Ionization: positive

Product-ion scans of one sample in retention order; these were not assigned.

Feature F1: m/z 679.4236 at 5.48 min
679.4265 999
677.4276 169
677.3807 162
89.0583 120
133.0968 109
676.6605 82
676.4118 78
87.0454 73
343.1178 69
676.3738 68
115.0739 65
337.2374 62
623.4000 62
281.1425 61
102.0677 59
677.4986 59
180.1058 58
370.1677 56
644.4570 56
249.1402 55
355.1730 55
264.0389 54
337.2704 54
369.1980 54
190.1154 51
258.1614 51
161.1415 49
387.1339 49
575.2747 49
144.0622 48
640.7257 48
166.0579 47
243.1449 45
273.0604 45
131.0899 44
281.1914 42

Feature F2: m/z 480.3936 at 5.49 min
480.3921 999
478.4155 380
350.3161 317
200.1005 146
199.1728 102
351.3136 100
281.2946 91
133.0858 80
387.1469 74
171.1485 54
423.1636 48
130.0786 47
337.7154 46
209.2068 44
247.0856 44
283.2661 41
81.0662 39
162.1363 39
179.1119 39
201.1058 39
197.1300 38
282.3163 38
437.3904 38
132.0441 36
307.1837 36
460.3550 35
472.7809 35
165.0919 34
235.1285 34
331.1892 34
361.1713 34
387.6886 34
427.2799 34
340.2438 33
161.1303 31
191.0330 30

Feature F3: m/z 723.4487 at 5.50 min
723.4561 999
721.3656 274
89.0561 203
721.4210 141
87.0472 134
639.3867 131
415.2181 119
309.2027 106
721.4818 104
720.3859 99
332.1933 96
699.3834 96
655.3853 94
193.1203 92
720.4232 92
217.1224 89
508.2752 89
719.4276 89
195.1154 84
694.3324 84
140.1214 82
265.1490 82
305.1672 82
279.1870 77
333.1959 72
367.2858 72
481.2642 72
244.0656 69
281.1397 69
308.2030 69
493.3323 69
568.3471 69
670.3439 69
687.6472 69
201.1918 67
474.2691 67

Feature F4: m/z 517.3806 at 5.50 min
517.3870 999
515.3510 587
515.2916 360
199.1672 199
514.3622 170
491.2584 135
335.2227 115
261.0678 109
339.1873 109
143.0804 107
357.1490 104
448.8095 104
133.0889 101
444.2900 101
312.2276 95
120.0914 92
125.0968 89
184.0815 89
203.0652 89
254.1440 89
435.7052 89
115.0746 83
291.0877 83
514.3239 83
169.0935 81
181.1162 78
188.1049 78
295.1472 78
161.1312 75
377.1969 75
514.2709 75
127.0876 72
407.2872 72
175.0950 69
241.1221 69
290.1544 69

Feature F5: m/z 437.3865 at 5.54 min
437.3870 999
435.3179 211
157.0976 172
435.3764 162
133.0838 39
325.3208 37
139.0926 30
155.0832 29
111.0776 22
435.2133 22
434.3949 20
267.1545 18
158.1035 18
395.1714 17
207.1081 16
133.0265 16
97.0655 15
283.2716 15
95.0864 14
242.1528 14
322.1646 14
378.3081 14
140.0905 13
177.1297 13
235.1724 13
249.2138 13
411.3764 13
141.0541 13
298.1596 13
377.0858 13
394.3463 13
403.3144 12
143.0804 12
217.1014 12
263.0408 12
301.0901 12

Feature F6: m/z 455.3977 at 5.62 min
455.3992 999
282.2798 468
113.0731 243
157.0952 219
283.2804 135
452.3764 127
400.7493 103
326.3027 92
405.7080 90
453.3331 88
429.6978 84
325.3251 82
381.1945 82
377.2095 67
435.7608 64
438.2207 62
355.1820 60
95.0830 58
327.3224 58
371.1481 58
401.3755 58
452.2789 58
137.1315 56
325.2230 56
139.0895 54
441.3078 54
167.1081 52
172.0834 52
205.1344 52
419.1841 52
453.2765 52
137.0955 49
247.2225 49
324.0147 49
358.1873 49
394.3297 49

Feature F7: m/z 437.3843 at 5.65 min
437.3847 999
157.0957 156
435.3726 47
435.3175 43
325.3281 28
371.1667 27
200.1388 26
350.3223 23
191.1116 19
175.1490 19
325.2968 17
154.0651 15
203.1368 15
137.1324 13
326.2962 13
409.3555 13
423.5217 13
158.1029 13
340.2772 13
163.0245 12
189.0792 12
296.1823 12
369.2360 12
375.2404 12
421.3513 12
313.2290 12
319.0703 12
77.0077 11
227.1722 11
351.3440 11
354.3066 11
401.1686 11
154.0218 11
177.1249 11
333.2104 11
337.1570 11

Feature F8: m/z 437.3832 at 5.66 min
437.3868 999
157.0966 240
435.3699 111
325.3260 51
326.3265 36
435.3124 36
282.2827 28
139.0863 27
435.2635 21
107.0866 20
111.0571 17
154.0730 17
297.2385 15
401.6991 13
133.0852 13
98.0680 13
435.1926 13
217.0969 12
255.2057 12
419.3424 12
383.6959 11
177.1167 11
195.1380 11
240.1576 11
155.0841 11
197.1255 10
423.3334 10

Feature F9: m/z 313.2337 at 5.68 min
313.2319 999
311.1793 153
279.2354 135
284.1744 135
243.1530 120
277.1756 102
303.1028 96
193.1203 93
265.1623 93
179.0954 87
226.1186 87
213.1317 84
253.0524 84
131.0876 78
269.2447 78
151.1254 69
259.0296 69
93.0711 66
111.0423 66
155.1468 66
283.1690 66
135.1132 60
151.0736 60
229.1211 60
235.0159 60
99.0802 57
125.0954 57
135.0033 57
139.1095 57
187.0298 57
155.0997 48
282.2833 48
301.1016 48

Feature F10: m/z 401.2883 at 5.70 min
401.2889 999
282.2795 460
283.2827 75
89.0591 48
399.2583 44
399.3132 26
373.2759 24
399.3541 19

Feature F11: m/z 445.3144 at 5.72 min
445.3143 999
419.1752 152
401.1666 76
437.1938 65
443.3116 62
443.2137 50
442.2036 38
438.1934 37
240.9885 36
426.3256 35
443.2823 35
420.1802 33
276.9918 31
402.1730 31
401.1285 26
429.2921 24
383.6656 24
175.0979 23
87.0511 22
97.1027 22
133.0975 22
286.1871 22
222.1054 20
327.2678 20
281.1564 19
326.3132 19
427.2764 19
258.9927 18
102.0909 17
151.1075 17
161.0103 17
211.0915 17
222.1333 17
417.3390 17
422.1603 17
97.0144 17

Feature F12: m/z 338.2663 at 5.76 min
338.2615 999
130.0966 217
175.0991 193
149.1371 180
211.1463 180
125.0926 156
319.2776 150
83.0853 144
197.0544 144
248.2278 144
155.1054 138
91.0522 132
164.9818 132
329.1876 132
161.0950 120
225.1015 120
319.2266 120
321.2877 120
277.2210 114
319.1014 114

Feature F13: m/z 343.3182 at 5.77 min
282.2805 999
283.2835 218
326.3049 174

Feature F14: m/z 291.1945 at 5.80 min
291.1917 999
107.0914 91
209.1369 85
165.0756 78
271.2080 78
191.1490 76
273.1875 76
219.0103 67
187.9740 62
242.1484 62
248.9924 62
249.1027 60
268.0923 58
289.1070 56
155.1056 53
181.1026 53
230.1164 51
190.0785 49
276.1692 49
133.1048 47
163.1440 47
163.0615 45
193.0976 45
227.1351 45
288.9673 45
151.0932 42
205.1922 36

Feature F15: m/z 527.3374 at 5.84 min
527.3314 999
525.3189 315
282.2810 168
507.3642 144
524.3091 144
351.2117 140
367.2537 140
524.4119 137
509.3353 125
127.0775 113
217.1477 113
439.2612 113
396.1974 110
151.0392 101
341.1671 101
171.1214 98
199.1270 98
243.1702 98
428.3020 98
491.5596 98
366.1781 95
495.3227 95
421.1789 92
445.3436 92
343.2066 89
443.1507 89
153.0924 79
524.6437 79
175.0935 76
224.1182 76
226.0558 76
255.1743 76
299.6953 76
303.2597 76
400.1499 76
476.3065 76

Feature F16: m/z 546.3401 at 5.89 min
546.3383 999
307.2644 281
543.3307 106
133.0865 60
544.3284 58
489.2827 42
543.8250 42
243.1478 40
166.0903 40
308.2673 39
497.3126 39
232.1330 34
155.1000 34
221.1380 34
177.1117 33
283.1500 33
228.1309 32
544.3997 30
188.0961 29
525.2762 27
176.1121 26
102.0692 25
149.1333 25
357.2267 25
263.2390 23
526.3465 23
526.8530 22
178.1157 22
509.3508 22
511.2784 22
245.2272 21
282.2794 21
413.6889 21
468.3061 20
109.1006 19
486.2834 19

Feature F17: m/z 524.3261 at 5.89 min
524.3222 999
307.2617 173
89.0584 117
521.3134 103
308.2715 78
133.0865 75
177.1165 68
522.3178 67
521.8156 51
81.0711 46
521.3507 46
504.3301 42
282.2782 39
134.0939 34
111.1191 34
243.1476 33
337.1021 32
156.0746 30
155.1012 30
155.1415 30
87.0397 28
504.8145 27
166.0883 26
225.1044 26
379.2232 26
309.2809 25
318.7063 24
343.1469 24
415.1819 24
522.2848 24
199.1251 23
85.1037 22
367.2582 21

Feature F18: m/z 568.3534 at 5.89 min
568.3509 999
307.2620 215
308.2651 99
548.8637 68
565.3358 66
133.0845 59
566.3401 55
523.3934 50
565.8635 43
487.3702 38
177.1201 37
566.3781 37
210.1104 33
95.0837 33
311.1622 31
80.0545 30
283.2262 29
108.0582 29
541.4257 29
393.2108 28
199.1406 27
227.0755 26
109.0968 26
184.0719 26
394.2541 26
550.4642 26
221.1395 25
319.2349 24
115.0738 23
243.1562 23
144.0690 22
205.1586 22
229.1423 22
265.0929 22

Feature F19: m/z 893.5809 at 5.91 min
893.5801 999
889.6185 17
890.6104 16
227.1274 14
307.2625 14
308.2705 13
325.3207 13
889.4989 13
779.4966 12
891.5082 11
293.2029 10
779.4594 10
780.4595 10
389.1498 9
890.4290 9
527.3524 8
133.0882 7
756.4235 7
549.3422 7
340.2922 7
746.3885 7
334.2801 6
403.3084 6
761.3717 6
287.1699 6
603.2362 6
891.4269 6
242.2840 5
367.2403 5
521.7573 5
577.1288 5
890.3410 5
139.0782 5
258.1257 5
317.2206 5
484.2540 5

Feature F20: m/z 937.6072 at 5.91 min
937.6047 999
307.2629 25
823.5240 20
133.0864 18
933.6757 15
935.6575 15
934.6292 14
317.2185 10
308.2679 9
325.3173 9
934.6791 9
936.0694 9
371.1687 8
508.6994 8
599.3494 8
640.3689 8
314.3059 8
613.1937 8
575.3538 7
580.0919 7
708.8423 7
508.3221 7
576.4249 7
767.4498 7
931.7798 7
402.6634 7
647.4241 7
233.1906 6
311.1583 6
321.2380 6
391.2805 6
627.8455 6
177.1166 6
283.1498 6
432.3220 6
476.3059 6

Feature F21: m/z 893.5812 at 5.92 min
893.5815 999
779.4744 24
308.2639 21
889.6330 20
889.5462 14
325.3229 13
595.3167 9
780.4576 8
133.0833 8
781.4922 8
890.5351 8
890.6285 7
333.2154 6
123.0531 6
503.3022 6
854.6348 6
81.0698 6
874.5638 6
215.1504 6
271.1426 6
307.2624 6
651.8569 6
799.2617 6
891.6219 6
194.1597 5
273.1027 5
423.1856 5
888.6677 5
891.5707 5
421.2659 5
550.1801 5
787.4370 5
879.1021 5
875.4295 5
890.6777 5

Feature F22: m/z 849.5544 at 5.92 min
849.5548 999
325.3225 34
308.2656 16
307.2611 14
551.3054 14
845.5320 14
735.4432 13
847.6064 12
847.5264 11
623.3403 11
845.5938 11
509.2657 9
331.1812 9
184.0738 9
751.4943 9
667.4355 8
847.4449 8
567.3306 8
326.3320 8
437.7126 8
245.1374 7
477.7976 7
215.1248 7
553.3035 7
846.5328 7
293.2419 6
479.2267 6
680.3812 6
81.0681 6
135.1173 6
186.1005 6
256.1541 6
312.9641 6
337.2429 6
398.2648 6
846.4539 6

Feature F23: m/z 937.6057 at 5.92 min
937.6061 999
639.3257 19
933.6571 19
325.3204 17
308.2689 14
839.5886 14
321.2437 10
433.3050 10
934.6599 10
89.0403 9
263.2362 9
489.3232 9
679.4264 9
123.0793 8
423.1637 8
935.6166 8
935.6797 8
290.1080 8
324.2004 8
163.1140 7
351.1821 7
640.3619 7
922.5911 7
933.4687 7
352.2990 7
755.9614 7
825.1902 7
459.1549 7
555.2740 7
599.8649 7
639.4176 7
725.3820 7
821.2010 7
135.1165 7
323.3060 7
565.2392 7

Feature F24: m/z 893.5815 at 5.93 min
893.5817 999
308.2717 20
889.6313 17
779.4694 12
325.3181 11
711.4465 10
595.3257 10
890.6638 9
891.4672 9
891.5539 9
393.3287 7
890.5524 7
780.4698 7
307.2616 7
433.3026 6
515.2902 6
143.1022 6
890.6182 6
265.1405 6
796.5430 6
321.2361 6
184.1060 5
221.1401 5
485.1320 5
591.3242 5
890.0146 5
347.1321 5
371.2026 5
594.7846 5
795.5978 5

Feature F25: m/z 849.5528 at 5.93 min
849.5530 999
184.0730 23
847.4672 18
325.3231 17
667.4164 14
735.4481 14
325.2690 12
847.5079 12
507.3602 11
410.2092 10
326.3191 10
845.5950 9
551.2963 9
846.5732 9
667.9447 9
828.5471 8
847.4172 8
479.1326 8
600.3868 8
467.6780 7
689.4518 7
525.3594 7
641.3210 7
672.4414 7
829.6166 7
592.2919 7
171.1197 6
185.0774 6
282.2830 6
307.2687 6
308.2746 6
751.5189 6
365.1601 6
396.3559 6
401.0034 6
566.2740 6

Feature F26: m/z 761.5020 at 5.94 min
761.5013 999
463.2574 34
433.1921 28
325.3223 27
385.1791 24
535.2715 20
759.4381 20
133.0868 18
308.2686 12
557.3315 12
759.4918 12
723.5410 12
759.8003 12
759.2330 11
231.1279 11
481.2990 11
732.4565 11
189.0889 10
192.1114 10
351.2136 10
756.3948 10
243.1725 10
348.7285 10
643.0396 10
757.4806 10
131.0858 10
201.1619 10
251.0866 10
339.2764 10
539.5786 10
663.4669 10
95.0840 9
144.0744 9
465.2537 9
617.3481 9
757.5487 9

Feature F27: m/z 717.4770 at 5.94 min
717.4764 999
325.3177 90
307.2628 39
715.3973 36
604.3797 35
351.1819 24
321.1425 24
677.4091 22
715.4939 22
300.7395 21
345.1539 21
714.4553 21
619.4409 20
145.0949 20
150.0935 20
199.1261 20
333.1739 20
659.4078 20
696.4210 19
135.1231 19
241.2446 19
582.0154 19
714.4926 19
715.6685 19
421.2527 18
83.0508 17
115.0719 17
219.1357 17
107.0463 16
243.1338 16
319.1162 16
326.3244 16
649.3931 16
435.2632 15
479.1576 15
515.3329 15

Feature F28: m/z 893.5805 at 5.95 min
893.5785 999
325.3225 56
890.0439 33
891.6617 33
711.4316 32
891.5529 27
308.2573 22
718.4490 21
710.9443 20
385.1779 19
529.3512 19
326.3238 18
377.1722 17
422.2997 16
649.4017 16
421.2526 15
599.3394 14
820.5942 14
724.9224 14
299.1559 14
301.2766 14
559.2630 14
869.5640 14
890.5547 14
463.7624 13
890.6378 13
184.0765 13
376.2383 13
564.3377 13
631.3170 13
883.0296 13
276.1299 12
655.1996 12
678.3958 12
132.0078 12
359.2297 12

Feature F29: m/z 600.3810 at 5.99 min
600.3755 999
597.8959 100
133.0842 95
89.0575 93
598.3942 88
177.1121 70
597.3632 55
85.0992 52
144.0763 46
117.0888 38
155.0963 37
589.3915 34
567.3651 33
80.0540 30
124.0802 30
254.1428 30
589.9005 29
199.1290 28
597.4530 28
598.6938 28
505.2789 27
294.2056 24
221.1377 23
338.2358 22
590.4211 21
159.1032 20
188.1112 20
371.2239 20
485.2868 19
243.1420 18
178.1156 18
309.1888 18
597.4087 18
262.7092 17

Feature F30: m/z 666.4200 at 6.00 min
666.4183 999
663.9396 174
664.4350 171
663.4085 92
133.0833 75
199.1273 71
89.0617 58
188.1044 57
265.1590 55
85.0996 52
221.1389 45
184.0697 38
465.2913 36
489.2989 32
254.1454 31
655.9369 30
375.1993 30
634.4128 29
155.0973 27
243.1526 27
99.1153 26
163.0275 24
177.1040 24
134.0914 21
90.0624 21
137.0627 21
263.0867 21
483.8107 21
603.3994 21
622.8915 21
161.1253 20
663.5043 20
132.0724 20
305.1991 20
497.7306 20
155.1456 19

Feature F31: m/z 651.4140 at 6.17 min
651.4090 999
649.4473 378
648.9442 105
89.0583 64
648.4130 50
199.1257 44
177.1128 42
648.0643 36
355.2474 35
221.1360 27
85.1000 27
184.0715 26
124.0802 21
133.0851 20
640.4122 20
243.1500 19
353.2155 19
649.3276 18
146.0975 17
113.1343 17
641.4279 16
268.2101 16
640.9185 16

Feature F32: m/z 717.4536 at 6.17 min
717.4528 999
715.4755 265
714.9734 262
177.1111 85
133.0847 77
89.0605 73
455.3740 67
714.4385 66
243.1488 49
221.1397 38
167.1049 32
85.1009 31
456.3759 30
124.0805 29
199.1232 28
166.0878 26
117.0900 24
265.1647 24
713.6707 23
306.1823 21
706.4671 21
684.9438 20
371.2094 19
649.8799 19
275.2058 18
714.3873 18
553.8442 18
241.2176 16
420.3094 16

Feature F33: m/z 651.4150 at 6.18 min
651.4114 999
649.4465 324
648.9277 95
89.0593 93
133.0847 86
177.1109 59
640.4149 50
221.1371 31
648.3882 26
243.1567 25
641.4197 21
648.0580 19
222.1470 19
113.1305 18
232.1228 18
85.1023 17
178.1161 17
117.0927 17
155.0978 16
640.9443 16

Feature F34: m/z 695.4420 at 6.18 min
695.4381 999
693.4687 440
692.9563 147
177.1113 84
89.0601 57
133.0837 55
221.1374 51
243.1521 34
692.4215 33
166.0910 26
85.0984 25
298.1724 23
232.1308 19

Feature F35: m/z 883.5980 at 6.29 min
883.5975 999
881.5825 32
879.6362 21
879.5596 12
881.6436 10
880.6313 10
89.0569 10
133.0847 7
393.3080 6
335.2176 6
514.3653 6
282.2895 5
695.4254 5
737.4565 5

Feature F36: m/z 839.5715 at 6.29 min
839.5704 999
837.5569 47
835.6113 21
836.6177 13
393.3119 6
371.3265 6
835.4363 5
177.1137 5
836.5215 5

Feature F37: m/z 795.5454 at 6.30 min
795.5435 999
793.5283 49
791.5622 9
421.3413 7
421.3054 6
793.4235 6
420.3230 6
393.3064 5
791.4740 5
792.5901 5

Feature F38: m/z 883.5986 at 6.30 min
883.5980 999
881.5782 25
879.6512 18
133.0863 11
880.6505 9
394.3045 6

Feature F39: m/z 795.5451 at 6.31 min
795.5441 999
793.5266 40
791.5923 15
792.5905 12
407.3276 11
420.3185 9
422.3245 5
791.4885 5
792.5232 5

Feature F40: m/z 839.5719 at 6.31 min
839.5698 999
837.5538 19
835.6200 16
836.6227 12
393.3070 7
